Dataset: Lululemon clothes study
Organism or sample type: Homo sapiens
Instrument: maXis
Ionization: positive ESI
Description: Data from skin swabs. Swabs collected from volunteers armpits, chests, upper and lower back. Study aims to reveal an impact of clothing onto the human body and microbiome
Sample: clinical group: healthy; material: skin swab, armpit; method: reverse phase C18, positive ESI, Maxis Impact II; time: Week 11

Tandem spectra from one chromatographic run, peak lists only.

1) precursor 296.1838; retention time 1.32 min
mass=118.0926;height=13,mass=125.1305;height=8,mass=137.0781;height=8,mass=156.0794;height=11,mass=179.0689;height=8,mass=183.0455;height=10,mass=183.0993;height=100,mass=184.0994;height=23,mass=185.1100;height=16,mass=214.1247;height=14,mass=230.0896;height=9,mass=235.1040;height=9,mass=243.1382;height=9,mass=270.0431;height=10,mass=272.1613;height=15,mass=273.0590;height=8,mass=277.0321;height=11,mass=289.1069;height=9

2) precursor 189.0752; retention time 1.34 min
mass=84.9625;height=8,mass=116.0563;height=15,mass=118.0559;height=22,mass=128.0658;height=11,mass=129.1000;height=18,mass=144.0822;height=37,mass=146.0405;height=13,mass=146.0630;height=100,mass=155.1031;height=14,mass=170.0657;height=14,mass=171.0614;height=28,mass=171.1061;height=6,mass=189.0739;height=14

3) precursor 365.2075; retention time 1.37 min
mass=130.0633;height=12,mass=143.1047;height=11,mass=159.0908;height=20,mass=167.0743;height=15,mass=183.0978;height=13,mass=188.0709;height=100,mass=189.0733;height=32,mass=190.0791;height=10,mass=205.0568;height=10,mass=205.0986;height=90,mass=206.0998;height=33,mass=207.0601;height=11,mass=207.0816;height=12,mass=223.0468;height=12,mass=251.1680;height=13,mass=253.1159;height=11,mass=300.1573;height=11,mass=309.1389;height=11

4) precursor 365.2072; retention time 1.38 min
mass=145.0912;height=16,mass=146.0595;height=14,mass=167.0777;height=20,mass=179.0659;height=14,mass=180.0881;height=18,mass=181.1158;height=18,mass=183.1045;height=34,mass=188.0702;height=100,mass=189.0710;height=25,mass=205.0962;height=99,mass=205.1460;height=13,mass=205.2059;height=14,mass=205.9082;height=16,mass=206.0973;height=21,mass=207.0615;height=18,mass=223.0451;height=17,mass=252.1252;height=15,mass=329.1700;height=14

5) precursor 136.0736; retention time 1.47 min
mass=129.5573;height=16,mass=136.0741;height=100

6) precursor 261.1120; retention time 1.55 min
mass=98.1042;height=23,mass=132.1029;height=24,mass=143.0855;height=24,mass=143.1082;height=21,mass=167.1022;height=22,mass=167.1434;height=22,mass=183.1107;height=22,mass=207.0700;height=27,mass=207.1388;height=18,mass=209.1558;height=22,mass=215.0666;height=23,mass=221.0242;height=20,mass=225.1498;height=22,mass=227.1562;height=22,mass=228.9999;height=31,mass=244.1697;height=21,mass=245.0594;height=24,mass=261.1097;height=100

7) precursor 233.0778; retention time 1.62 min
mass=86.0988;height=15,mass=93.0736;height=16,mass=101.0494;height=19,mass=151.0378;height=23,mass=156.0768;height=14,mass=172.1366;height=13,mass=181.1247;height=19,mass=188.1158;height=24,mass=190.1095;height=14,mass=190.1315;height=22,mass=199.0960;height=16,mass=211.0902;height=21,mass=213.0216;height=17,mass=215.0675;height=14,mass=217.1451;height=17,mass=231.1632;height=18,mass=233.0816;height=100

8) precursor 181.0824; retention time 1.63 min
mass=104.0623;height=11,mass=123.0452;height=8,mass=123.0850;height=16,mass=124.0501;height=7,mass=135.0802;height=6,mass=137.1107;height=16,mass=139.1353;height=11,mass=141.9565;height=11,mass=151.0476;height=14,mass=157.9734;height=8,mass=159.9658;height=8,mass=165.0494;height=7,mass=170.0605;height=18,mass=175.9830;height=12,mass=181.0796;height=100

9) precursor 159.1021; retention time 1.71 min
mass=95.0855;height=16,mass=97.0655;height=52,mass=97.9701;height=17,mass=99.0800;height=27,mass=106.0748;height=22,mass=123.0792;height=12,mass=140.9378;height=6,mass=141.0904;height=100,mass=142.0980;height=48,mass=159.1046;height=60

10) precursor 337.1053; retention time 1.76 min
mass=110.0831;height=18,mass=120.0789;height=30,mass=132.0744;height=19,mass=181.0920;height=19,mass=188.1213;height=15,mass=195.0258;height=17,mass=225.1114;height=22,mass=239.0534;height=18,mass=245.1483;height=21,mass=255.1736;height=18,mass=256.0237;height=15,mass=260.1508;height=13,mass=282.2472;height=14,mass=290.1033;height=23,mass=291.1694;height=15,mass=320.1855;height=15,mass=335.1884;height=18,mass=337.1033;height=100

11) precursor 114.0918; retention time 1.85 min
mass=100.1485;height=5,mass=114.0914;height=100

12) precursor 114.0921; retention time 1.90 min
mass=113.0956;height=8,mass=114.0358;height=11,mass=114.0913;height=100,mass=114.1336;height=10

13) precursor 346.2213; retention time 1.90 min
mass=102.0939;height=73,mass=127.0537;height=24,mass=144.0978;height=20,mass=164.0838;height=23,mass=190.0493;height=21,mass=215.1460;height=28,mass=227.1750;height=21,mass=232.0636;height=23,mass=233.0962;height=27,mass=251.1086;height=25,mass=267.1516;height=17,mass=271.1243;height=19,mass=299.1170;height=22,mass=309.0311;height=21,mass=329.1780;height=19,mass=330.2032;height=19,mass=344.1440;height=18,mass=346.2245;height=100

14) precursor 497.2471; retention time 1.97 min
mass=84.0800;height=8,mass=150.0896;height=5,mass=169.0543;height=10,mass=279.0942;height=4,mass=279.1336;height=12,mass=280.1198;height=5,mass=281.1173;height=5,mass=294.0716;height=5,mass=295.1306;height=11,mass=297.0895;height=7,mass=297.1423;height=100,mass=297.1844;height=5,mass=298.0946;height=5,mass=298.1435;height=8,mass=298.2562;height=5,mass=299.0994;height=4,mass=299.1461;height=16,mass=313.1016;height=5

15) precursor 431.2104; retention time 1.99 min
mass=111.0809;height=100,mass=124.0077;height=29,mass=185.0226;height=32,mass=201.0537;height=55,mass=201.0844;height=32,mass=202.0627;height=36,mass=221.0774;height=29,mass=222.0616;height=29,mass=231.1301;height=32,mass=240.1193;height=37,mass=257.1044;height=29,mass=257.1507;height=96,mass=269.0746;height=33,mass=269.1132;height=30,mass=275.1588;height=63,mass=326.1273;height=34,mass=373.1116;height=42,mass=375.0880;height=30

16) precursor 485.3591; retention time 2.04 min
mass=95.0816;height=13,mass=157.0681;height=20,mass=178.0119;height=14,mass=189.1189;height=13,mass=197.0745;height=17,mass=224.1644;height=18,mass=225.1105;height=13,mass=245.0944;height=14,mass=257.0977;height=15,mass=257.1807;height=15,mass=283.1108;height=15,mass=283.1490;height=20,mass=284.1564;height=22,mass=326.1713;height=15,mass=366.1243;height=15,mass=395.4749;height=18,mass=409.2117;height=13,mass=485.3557;height=100

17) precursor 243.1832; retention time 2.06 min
mass=86.0968;height=10,mass=95.0745;height=9,mass=99.0453;height=8,mass=102.0910;height=75,mass=123.1169;height=31,mass=124.1173;height=9,mass=128.1032;height=8,mass=135.1170;height=10,mass=163.1154;height=12,mass=169.0799;height=10,mass=181.0835;height=9,mass=183.1030;height=14,mass=184.1724;height=10,mass=189.1329;height=9,mass=197.0497;height=9,mass=225.1288;height=10,mass=228.0937;height=8,mass=243.1828;height=100

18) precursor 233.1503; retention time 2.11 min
mass=85.0425;height=26,mass=98.0213;height=11,mass=99.0850;height=12,mass=109.0988;height=16,mass=115.0468;height=19,mass=145.1199;height=13,mass=154.1229;height=24,mass=155.1102;height=11,mass=172.1296;height=15,mass=177.9723;height=9,mass=179.1086;height=10,mass=181.0166;height=14,mass=197.1168;height=24,mass=199.0929;height=24,mass=215.1370;height=13,mass=216.1280;height=11,mass=217.0395;height=10,mass=233.1493;height=100

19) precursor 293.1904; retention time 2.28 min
mass=84.0835;height=31,mass=101.0628;height=30,mass=102.0931;height=90,mass=103.0966;height=27,mass=123.1150;height=41,mass=124.1164;height=39,mass=128.0948;height=22,mass=145.0484;height=35,mass=149.1369;height=29,mass=162.0844;height=25,mass=166.0894;height=22,mass=184.1650;height=40,mass=192.0692;height=29,mass=193.1377;height=61,mass=194.1407;height=54,mass=202.1078;height=100,mass=229.1355;height=25,mass=277.2105;height=27

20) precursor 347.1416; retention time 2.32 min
mass=154.0802;height=17,mass=157.0659;height=20,mass=169.0645;height=17,mass=185.0824;height=58,mass=203.0918;height=19,mass=207.1389;height=17,mass=210.0699;height=17,mass=211.0763;height=100,mass=212.0824;height=18,mass=233.0971;height=17,mass=237.0926;height=21,mass=240.1381;height=20,mass=251.1030;height=18,mass=253.0842;height=35,mass=275.1033;height=26,mass=311.1264;height=49,mass=319.9890;height=20,mass=329.2155;height=17

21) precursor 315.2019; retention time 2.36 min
mass=95.0864;height=11,mass=100.0390;height=11,mass=105.0276;height=11,mass=123.1160;height=25,mass=140.1119;height=12,mass=141.0941;height=22,mass=171.0671;height=14,mass=175.1203;height=11,mass=189.0732;height=15,mass=202.0940;height=12,mass=203.1120;height=13,mass=253.1798;height=12,mass=278.1670;height=12,mass=301.0661;height=12,mass=302.1957;height=14,mass=313.1300;height=15,mass=313.1689;height=11,mass=315.2029;height=100

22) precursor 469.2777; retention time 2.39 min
mass=91.0293;height=25,mass=167.0383;height=26,mass=167.0718;height=30,mass=173.1599;height=32,mass=182.0643;height=26,mass=183.0458;height=26,mass=225.1103;height=48,mass=239.1614;height=29,mass=241.1404;height=52,mass=242.1457;height=26,mass=251.1258;height=100,mass=252.1266;height=43,mass=270.1088;height=31,mass=281.1444;height=54,mass=283.1503;height=35,mass=285.1254;height=27,mass=324.1714;height=27,mass=356.6503;height=29

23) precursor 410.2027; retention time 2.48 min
mass=101.0610;height=17,mass=127.1160;height=16,mass=165.1435;height=19,mass=171.1055;height=17,mass=180.0583;height=18,mass=197.0354;height=16,mass=203.0715;height=17,mass=260.1490;height=32,mass=267.1146;height=17,mass=268.0859;height=31,mass=278.1610;height=100,mass=279.1559;height=27,mass=299.0916;height=16,mass=329.1007;height=19,mass=347.8801;height=17,mass=369.1431;height=19,mass=408.1263;height=20,mass=410.2024;height=56

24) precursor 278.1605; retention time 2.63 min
mass=99.0353;height=11,mass=100.0407;height=12,mass=111.0775;height=13,mass=120.0792;height=15,mass=136.0609;height=10,mass=171.0197;height=12,mass=199.0703;height=13,mass=205.1201;height=12,mass=208.1344;height=12,mass=211.0513;height=14,mass=217.0540;height=12,mass=233.1653;height=12,mass=241.1456;height=18,mass=242.1789;height=14,mass=243.0412;height=11,mass=253.0839;height=12,mass=263.1264;height=11,mass=278.1606;height=100

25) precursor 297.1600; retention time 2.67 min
mass=119.1227;height=51,mass=123.1180;height=54,mass=125.0947;height=58,mass=132.0445;height=56,mass=151.0744;height=100,mass=151.1111;height=54,mass=153.0759;height=56,mass=184.1679;height=51,mass=193.1391;height=51,mass=199.0678;height=47,mass=203.1061;height=60,mass=231.0420;height=49,mass=243.1721;height=61,mass=261.2116;height=49,mass=273.1837;height=47,mass=279.1385;height=56,mass=295.1683;height=63,mass=295.1938;height=47

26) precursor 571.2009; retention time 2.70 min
mass=181.0490;height=100,mass=182.0523;height=16,mass=183.0536;height=9,mass=199.0622;height=7,mass=223.0782;height=7,mass=233.0808;height=9,mass=239.0908;height=7,mass=253.1088;height=9,mass=291.1761;height=6,mass=319.1146;height=9,mass=325.1556;height=12,mass=337.1323;height=10,mass=339.1384;height=7,mass=343.1009;height=15,mass=350.1546;height=6,mass=353.1721;height=6,mass=388.1679;height=6,mass=439.1248;height=6

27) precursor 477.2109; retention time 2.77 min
mass=103.0508;height=32,mass=131.0529;height=28,mass=169.0564;height=30,mass=179.1030;height=27,mass=199.0737;height=42,mass=225.0966;height=27,mass=237.0872;height=38,mass=265.0821;height=28,mass=267.1499;height=33,mass=279.1368;height=100,mass=297.1485;height=46,mass=298.1522;height=26,mass=321.1187;height=32,mass=337.1042;height=28,mass=346.1515;height=34,mass=356.2239;height=27,mass=364.8414;height=26,mass=370.2476;height=29

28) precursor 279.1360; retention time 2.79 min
mass=99.0412;height=67,mass=99.0828;height=72,mass=105.0720;height=67,mass=115.1117;height=77,mass=127.0643;height=77,mass=130.0811;height=70,mass=136.0676;height=67,mass=151.1057;height=72,mass=164.0780;height=72,mass=175.0800;height=67,mass=201.1434;height=86,mass=239.1263;height=67,mass=242.1507;height=67,mass=249.0730;height=100,mass=262.1095;height=84,mass=263.0841;height=70,mass=263.1617;height=77,mass=277.0940;height=93

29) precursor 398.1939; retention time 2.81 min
mass=117.0751;height=19,mass=129.0204;height=18,mass=129.0679;height=41,mass=157.1055;height=20,mass=183.1257;height=20,mass=193.1579;height=19,mass=212.1179;height=19,mass=214.1094;height=23,mass=237.1412;height=19,mass=239.1243;height=19,mass=257.1871;height=22,mass=266.1507;height=100,mass=269.1141;height=28,mass=298.0936;height=20,mass=369.1408;height=23,mass=382.2178;height=20,mass=390.6856;height=18,mass=398.1921;height=18

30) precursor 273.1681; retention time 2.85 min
mass=95.0512;height=7,mass=99.0671;height=7,mass=117.0623;height=9,mass=121.0999;height=9,mass=125.0189;height=8,mass=142.0868;height=10,mass=166.1638;height=7,mass=173.0022;height=8,mass=185.1446;height=8,mass=213.1143;height=8,mass=219.1541;height=9,mass=230.0771;height=7,mass=237.1293;height=8,mass=237.1507;height=16,mass=239.0995;height=7,mass=248.0813;height=7,mass=255.1635;height=12,mass=273.1675;height=100

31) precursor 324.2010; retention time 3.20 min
mass=95.0492;height=23,mass=99.0433;height=28,mass=113.0595;height=100,mass=114.0651;height=26,mass=123.0427;height=24,mass=141.0938;height=41,mass=163.1154;height=23,mass=181.0567;height=37,mass=184.0784;height=24,mass=194.1308;height=27,mass=272.1836;height=25,mass=291.2195;height=28,mass=305.1737;height=40,mass=307.1750;height=96,mass=307.2298;height=26,mass=308.1695;height=26,mass=309.2240;height=30,mass=322.2083;height=34

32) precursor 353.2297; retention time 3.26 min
mass=115.0950;height=11,mass=124.0457;height=12,mass=133.0695;height=10,mass=139.1023;height=11,mass=178.0603;height=10,mass=188.1158;height=10,mass=193.1225;height=9,mass=203.0721;height=9,mass=223.0960;height=10,mass=241.1052;height=9,mass=291.1420;height=12,mass=307.1467;height=15,mass=333.1890;height=11,mass=335.1481;height=9,mass=335.2114;height=10,mass=351.1770;height=29,mass=351.2110;height=15,mass=353.2291;height=100

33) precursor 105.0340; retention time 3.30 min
mass=105.0344;height=100

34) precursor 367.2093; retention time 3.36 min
mass=99.0355;height=8,mass=102.0627;height=7,mass=119.0726;height=7,mass=133.1015;height=7,mass=167.0611;height=7,mass=179.1087;height=9,mass=195.1024;height=7,mass=203.0606;height=7,mass=215.1047;height=8,mass=219.1041;height=7,mass=251.1266;height=37,mass=307.1708;height=7,mass=309.1713;height=14,mass=310.1728;height=11,mass=349.2035;height=17,mass=351.1759;height=8,mass=365.1949;height=20,mass=367.2107;height=100

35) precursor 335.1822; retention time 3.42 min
mass=75.0471;height=15,mass=95.0472;height=11,mass=95.0764;height=14,mass=125.0633;height=17,mass=136.0816;height=11,mass=152.0768;height=13,mass=173.0466;height=13,mass=190.1172;height=11,mass=201.1266;height=12,mass=209.1124;height=11,mass=209.1383;height=19,mass=237.0922;height=12,mass=289.1060;height=12,mass=301.1687;height=13,mass=319.1483;height=15,mass=333.0520;height=11,mass=333.1705;height=14,mass=335.1824;height=100

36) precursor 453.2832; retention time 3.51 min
mass=95.0859;height=15,mass=133.0665;height=12,mass=157.0828;height=15,mass=213.1165;height=15,mass=217.1063;height=16,mass=234.1236;height=13,mass=242.0978;height=17,mass=244.1721;height=13,mass=256.1084;height=12,mass=283.0794;height=12,mass=287.0638;height=15,mass=345.1216;height=15,mass=382.1978;height=13,mass=437.2364;height=14,mass=451.1684;height=18,mass=451.2284;height=45,mass=451.2665;height=66,mass=453.2810;height=100

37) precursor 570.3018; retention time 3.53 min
mass=122.9896;height=7,mass=125.0010;height=14,mass=148.0323;height=7,mass=153.0854;height=7,mass=165.1206;height=7,mass=184.0728;height=100,mass=185.0784;height=10,mass=225.1108;height=16,mass=247.1723;height=7,mass=265.1428;height=10,mass=297.1682;height=8,mass=307.1669;height=9,mass=308.2324;height=9,mass=327.1062;height=10,mass=351.2053;height=7,mass=477.1763;height=7,mass=567.3434;height=9,mass=570.3022;height=47

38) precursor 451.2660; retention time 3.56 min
mass=145.1030;height=12,mass=179.1057;height=11,mass=209.1209;height=10,mass=211.0680;height=10,mass=222.1149;height=10,mass=261.1007;height=11,mass=274.1484;height=17,mass=281.0865;height=10,mass=292.2058;height=12,mass=357.2170;height=10,mass=389.1875;height=10,mass=399.2344;height=11,mass=417.2029;height=13,mass=433.2517;height=12,mass=435.2539;height=10,mass=449.2126;height=11,mass=449.2487;height=15,mass=451.2685;height=100

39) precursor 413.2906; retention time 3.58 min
mass=95.0861;height=70,mass=109.0676;height=68,mass=119.0885;height=66,mass=125.0979;height=68,mass=141.0915;height=64,mass=153.0880;height=68,mass=155.1067;height=74,mass=167.1073;height=68,mass=173.0755;height=66,mass=181.1264;height=70,mass=191.1567;height=70,mass=235.1706;height=100,mass=245.0978;height=66,mass=296.2309;height=92,mass=377.2380;height=77,mass=377.2708;height=77,mass=411.1566;height=68,mass=411.2226;height=81

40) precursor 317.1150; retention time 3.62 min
mass=98.9583;height=21,mass=99.0455;height=18,mass=107.0492;height=19,mass=111.0589;height=23,mass=149.0592;height=18,mass=158.9958;height=35,mass=162.0239;height=19,mass=189.0779;height=19,mass=189.1223;height=18,mass=199.1495;height=18,mass=201.0053;height=20,mass=251.0971;height=25,mass=251.1684;height=19,mass=260.1058;height=25,mass=281.1809;height=18,mass=291.0383;height=25,mass=315.1613;height=21,mass=317.1123;height=100

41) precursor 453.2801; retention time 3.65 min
mass=139.0766;height=14,mass=176.1072;height=14,mass=186.0810;height=14,mass=234.1827;height=15,mass=236.0882;height=16,mass=292.2237;height=16,mass=295.1591;height=13,mass=377.2367;height=13,mass=407.2031;height=15,mass=433.1941;height=15,mass=433.2480;height=19,mass=434.2724;height=15,mass=435.2790;height=22,mass=446.5172;height=13,mass=451.1540;height=13,mass=451.2319;height=52,mass=451.2687;height=98,mass=453.2811;height=100

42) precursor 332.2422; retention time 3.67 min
mass=85.0297;height=15,mass=103.0386;height=8,mass=107.0850;height=7,mass=108.0529;height=9,mass=111.0817;height=8,mass=127.1116;height=8,mass=145.0646;height=8,mass=146.0425;height=8,mass=175.0591;height=7,mass=182.0628;height=7,mass=188.1043;height=8,mass=211.0578;height=8,mass=251.1661;height=10,mass=266.2139;height=8,mass=274.1385;height=7,mass=292.1343;height=8,mass=298.2141;height=9,mass=332.2421;height=100

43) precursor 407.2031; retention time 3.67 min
mass=113.0634;height=20,mass=163.0771;height=24,mass=163.1178;height=14,mass=179.1110;height=13,mass=189.1239;height=15,mass=225.0539;height=14,mass=229.0811;height=16,mass=245.1382;height=23,mass=250.0201;height=13,mass=251.1278;height=51,mass=293.1326;height=13,mass=299.1366;height=15,mass=355.2061;height=14,mass=356.2001;height=15,mass=389.2628;height=13,mass=405.1972;height=15,mass=405.2331;height=23,mass=407.2054;height=100

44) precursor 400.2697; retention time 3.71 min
mass=85.0285;height=4,mass=99.0810;height=10,mass=107.0835;height=4,mass=109.1011;height=4,mass=123.0407;height=4,mass=144.1009;height=5,mass=145.0437;height=4,mass=161.0999;height=4,mass=161.1346;height=8,mass=162.1176;height=4,mass=197.1519;height=22,mass=217.1454;height=4,mass=221.1520;height=4,mass=228.1241;height=4,mass=279.1607;height=4,mass=383.1525;height=4,mass=398.2181;height=4,mass=400.2702;height=100

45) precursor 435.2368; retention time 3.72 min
mass=101.0593;height=15,mass=113.0594;height=17,mass=123.0827;height=21,mass=157.1060;height=15,mass=162.0923;height=15,mass=163.1436;height=15,mass=181.0504;height=14,mass=235.0947;height=15,mass=235.1374;height=22,mass=248.1380;height=20,mass=275.1061;height=15,mass=277.1380;height=24,mass=297.2012;height=17,mass=417.1489;height=17,mass=417.2220;height=19,mass=433.2256;height=15,mass=433.2528;height=22,mass=435.2380;height=100

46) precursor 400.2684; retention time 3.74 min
mass=95.0903;height=8,mass=99.0448;height=9,mass=111.0463;height=9,mass=124.0280;height=9,mass=144.1025;height=9,mass=155.1152;height=9,mass=161.1347;height=11,mass=163.1107;height=10,mass=167.0669;height=19,mass=175.0017;height=8,mass=204.1208;height=14,mass=221.1284;height=16,mass=227.1341;height=10,mass=251.1306;height=9,mass=328.2644;height=10,mass=365.1988;height=11,mass=398.2535;height=8,mass=400.2712;height=100

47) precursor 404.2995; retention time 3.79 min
mass=110.9791;height=18,mass=125.0969;height=17,mass=127.0759;height=18,mass=141.0893;height=16,mass=170.9966;height=19,mass=186.1705;height=18,mass=207.1075;height=20,mass=245.1217;height=19,mass=249.0925;height=17,mass=253.1192;height=18,mass=284.1605;height=18,mass=301.1186;height=20,mass=349.1488;height=24,mass=351.2283;height=17,mass=367.2205;height=23,mass=385.1640;height=17,mass=385.2633;height=22,mass=404.3020;height=100

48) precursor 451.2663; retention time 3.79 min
mass=133.1015;height=27,mass=163.0596;height=19,mass=189.1112;height=18,mass=209.0840;height=25,mass=213.0564;height=17,mass=215.1281;height=18,mass=225.0753;height=17,mass=244.1606;height=18,mass=245.1379;height=35,mass=307.1116;height=22,mass=339.1630;height=17,mass=341.1537;height=18,mass=361.1921;height=21,mass=415.2170;height=19,mass=431.2249;height=35,mass=449.1858;height=22,mass=449.2514;height=44,mass=451.2704;height=100

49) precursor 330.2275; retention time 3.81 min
mass=104.1090;height=27,mass=123.0827;height=25,mass=127.1113;height=34,mass=149.0618;height=27,mass=153.0939;height=38,mass=167.1127;height=26,mass=169.1034;height=27,mass=184.0733;height=26,mass=209.1207;height=43,mass=259.1653;height=33,mass=271.1468;height=32,mass=282.0964;height=37,mass=295.1925;height=49,mass=296.1971;height=25,mass=303.1240;height=30,mass=311.2190;height=40,mass=313.2097;height=26,mass=330.2311;height=100

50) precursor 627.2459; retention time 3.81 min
mass=109.0678;height=17,mass=131.0464;height=16,mass=134.0360;height=16,mass=173.0810;height=15,mass=177.0636;height=17,mass=191.0684;height=20,mass=209.0795;height=100,mass=210.0815;height=32,mass=217.0779;height=15,mass=263.0884;height=29,mass=299.1269;height=19,mass=337.1891;height=16,mass=349.1972;height=19,mass=351.2166;height=44,mass=388.1244;height=15,mass=418.1577;height=22,mass=624.8289;height=15,mass=625.2993;height=16

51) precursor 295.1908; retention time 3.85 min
mass=99.0474;height=52,mass=99.0811;height=54,mass=121.0409;height=55,mass=123.1158;height=50,mass=125.0435;height=68,mass=149.0471;height=55,mass=158.0609;height=55,mass=180.1443;height=68,mass=186.0835;height=66,mass=209.1149;height=100,mass=210.1283;height=66,mass=211.0734;height=79,mass=231.0389;height=68,mass=261.1439;height=59,mass=277.0550;height=55,mass=277.1777;height=75,mass=279.1395;height=71,mass=279.1920;height=66

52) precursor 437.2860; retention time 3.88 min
mass=123.0453;height=13,mass=137.0549;height=14,mass=167.0698;height=14,mass=179.1063;height=16,mass=191.1105;height=15,mass=243.1538;height=14,mass=257.1882;height=16,mass=279.1544;height=17,mass=313.1230;height=14,mass=353.1956;height=27,mass=373.2016;height=14,mass=404.0051;height=16,mass=405.2309;height=15,mass=420.2867;height=13,mass=434.1855;height=14,mass=435.1897;height=13,mass=435.2395;height=50,mass=437.2900;height=100

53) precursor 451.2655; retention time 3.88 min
mass=127.0716;height=19,mass=221.1196;height=18,mass=224.2011;height=18,mass=227.1251;height=28,mass=250.1155;height=24,mass=251.1656;height=29,mass=255.1101;height=20,mass=265.0815;height=20,mass=281.1944;height=19,mass=301.0938;height=22,mass=339.1111;height=19,mass=345.8268;height=21,mass=377.1786;height=19,mass=393.2232;height=23,mass=432.2348;height=36,mass=449.2160;height=19,mass=449.2544;height=54,mass=451.2657;height=100

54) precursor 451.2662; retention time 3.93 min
mass=101.0591;height=12,mass=167.0670;height=14,mass=170.0835;height=13,mass=189.1189;height=12,mass=196.1310;height=13,mass=199.1349;height=13,mass=209.0836;height=16,mass=229.0842;height=14,mass=251.1259;height=17,mass=253.1386;height=13,mass=281.1301;height=13,mass=308.1555;height=12,mass=335.1858;height=19,mass=350.2059;height=14,mass=433.2563;height=14,mass=436.0992;height=13,mass=449.2486;height=46,mass=451.2647;height=100

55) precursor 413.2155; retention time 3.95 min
mass=105.1028;height=47,mass=163.1180;height=51,mass=209.1063;height=50,mass=225.1438;height=51,mass=235.1920;height=61,mass=307.1985;height=50,mass=349.1410;height=51,mass=363.2536;height=49,mass=376.2924;height=49,mass=379.1759;height=96,mass=379.2433;height=74,mass=388.1279;height=50,mass=393.2274;height=59,mass=394.2527;height=61,mass=395.1834;height=46,mass=396.1728;height=47,mass=399.2945;height=61,mass=411.2228;height=100

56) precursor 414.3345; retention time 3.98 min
mass=105.0355;height=11,mass=105.0723;height=11,mass=123.0811;height=12,mass=129.0161;height=11,mass=138.0683;height=11,mass=181.0497;height=15,mass=189.1467;height=11,mass=198.1864;height=12,mass=205.1717;height=14,mass=225.1619;height=13,mass=361.2147;height=18,mass=376.2579;height=12,mass=379.1861;height=11,mass=379.2470;height=16,mass=395.2433;height=20,mass=396.2602;height=13,mass=412.1668;height=12,mass=414.3382;height=100

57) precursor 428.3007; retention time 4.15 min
mass=93.0714;height=6,mass=95.0843;height=5,mass=99.0403;height=6,mass=99.0818;height=6,mass=100.0847;height=5,mass=107.0885;height=5,mass=109.0636;height=5,mass=111.0869;height=5,mass=125.0635;height=6,mass=133.1029;height=5,mass=145.0527;height=6,mass=151.1115;height=7,mass=225.1846;height=6,mass=235.1313;height=7,mass=239.1271;height=5,mass=386.1222;height=5,mass=393.2710;height=6,mass=428.3008;height=100

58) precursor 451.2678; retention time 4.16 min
mass=163.1131;height=12,mass=191.1102;height=13,mass=193.1141;height=12,mass=199.1100;height=13,mass=207.0932;height=13,mass=265.1401;height=13,mass=279.1585;height=13,mass=289.1574;height=15,mass=305.1847;height=13,mass=309.1602;height=14,mass=335.1825;height=19,mass=396.2288;height=13,mass=433.2554;height=22,mass=434.2140;height=13,mass=449.2181;height=26,mass=449.2483;height=36,mass=449.2903;height=16,mass=451.2663;height=100

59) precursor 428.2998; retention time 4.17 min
mass=97.0615;height=5,mass=127.1117;height=6,mass=155.1084;height=6,mass=179.1069;height=5,mass=182.1274;height=6,mass=189.0589;height=6,mass=189.1664;height=7,mass=241.1016;height=7,mass=249.1487;height=9,mass=271.1643;height=5,mass=360.2875;height=5,mass=377.2320;height=7,mass=393.2614;height=6,mass=394.2722;height=6,mass=395.2422;height=7,mass=395.2768;height=7,mass=426.2491;height=8,mass=428.3008;height=100

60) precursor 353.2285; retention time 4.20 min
mass=126.0207;height=21,mass=139.0810;height=23,mass=181.1292;height=22,mass=195.1117;height=18,mass=205.1317;height=19,mass=209.1213;height=20,mass=211.0552;height=18,mass=215.1280;height=22,mass=225.1528;height=23,mass=227.1594;height=24,mass=239.1146;height=21,mass=253.1983;height=26,mass=255.2219;height=21,mass=274.0993;height=22,mass=309.2159;height=21,mass=337.1595;height=19,mass=346.1891;height=25,mass=353.2332;height=100
